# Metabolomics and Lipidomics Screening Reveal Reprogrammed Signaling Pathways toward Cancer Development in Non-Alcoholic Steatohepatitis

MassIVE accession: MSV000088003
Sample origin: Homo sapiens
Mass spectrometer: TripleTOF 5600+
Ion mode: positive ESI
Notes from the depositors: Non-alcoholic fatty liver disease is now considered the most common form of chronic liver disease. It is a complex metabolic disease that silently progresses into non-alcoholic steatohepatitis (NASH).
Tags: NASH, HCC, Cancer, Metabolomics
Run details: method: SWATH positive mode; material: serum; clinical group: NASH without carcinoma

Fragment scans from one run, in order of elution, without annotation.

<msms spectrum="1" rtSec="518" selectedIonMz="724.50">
<moz>284.202 489.229 624.416 697.439 709.466 710.468 710.775 711.464 712.424 713.334</moz>
<intensity>10 13 14 8 100 54 7 15 8 8</intensity>
</msms>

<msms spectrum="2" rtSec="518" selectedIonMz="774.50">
<moz>750.465 751.467 752.469 761.471 761.814 765.436 766.443 767.145 767.447 768.444</moz>
<intensity>38 17 10 11 10 100 47 10 27 9</intensity>
</msms>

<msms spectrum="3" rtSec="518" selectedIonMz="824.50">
<moz>798.482 799.496 803.829 804.158 804.492 807.490 808.498 808.826 820.530 821.525</moz>
<intensity>29 27 37 45 41 46 51 33 100 70</intensity>
</msms>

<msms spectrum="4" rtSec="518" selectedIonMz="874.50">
<moz>820.532 838.545 839.543 840.529 860.524 861.530 862.530 863.525 864.413 865.428</moz>
<intensity>9 28 13 7 100 50 17 9 16 8</intensity>
</msms>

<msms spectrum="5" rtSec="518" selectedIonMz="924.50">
<moz>902.359 903.360 910.530 915.222 915.551 918.562 919.562 920.461 921.445 922.441</moz>
<intensity>100 54 56 55 52 69 76 65 98 43</intensity>
</msms>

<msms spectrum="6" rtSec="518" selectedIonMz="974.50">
<moz>949.610 950.624 951.597 952.583 953.370 958.548 959.541 961.581 971.600 972.605</moz>
<intensity>11 16 12 6 9 6 7 6 100 57</intensity>
</msms>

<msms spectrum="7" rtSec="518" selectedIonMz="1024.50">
<moz>1001.587 1005.585 1006.589 1007.636 1008.634 1013.575 1014.067 1014.571 1021.410 1022.417</moz>
<intensity>74 61 68 99 94 89 63 62 100 70</intensity>
</msms>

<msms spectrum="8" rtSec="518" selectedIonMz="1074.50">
<moz>1050.478 1051.478 1052.480 1058.415 1059.404 1060.666 1061.655 1062.642 1069.607 1072.463</moz>
<intensity>54 100 36 19 13 24 26 12 12 22</intensity>
</msms>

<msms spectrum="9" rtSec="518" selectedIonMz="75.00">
<moz>53.003 56.050 57.060 58.066 59.051 60.047 61.040 69.044 70.064 72.086</moz>
<intensity>16 8 11 7 100 6 27 26 8 8</intensity>
</msms>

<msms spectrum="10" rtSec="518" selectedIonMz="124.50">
<moz>58.064 59.047 59.070 65.037 70.064 72.080 73.063 91.051 118.085 121.026</moz>
<intensity>66 30 24 24 21 16 27 16 100 16</intensity>
</msms>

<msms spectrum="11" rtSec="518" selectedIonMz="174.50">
<moz>77.040 120.082 133.065 134.059 135.046 149.023 162.056 162.112 163.042 170.093</moz>
<intensity>28 32 29 38 48 65 63 100 30 63</intensity>
</msms>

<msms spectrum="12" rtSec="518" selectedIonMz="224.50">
<moz>93.071 119.086 120.081 149.023 159.068 161.101 165.055 205.158 219.176 220.183</moz>
<intensity>25 24 73 100 36 25 24 77 27 24</intensity>
</msms>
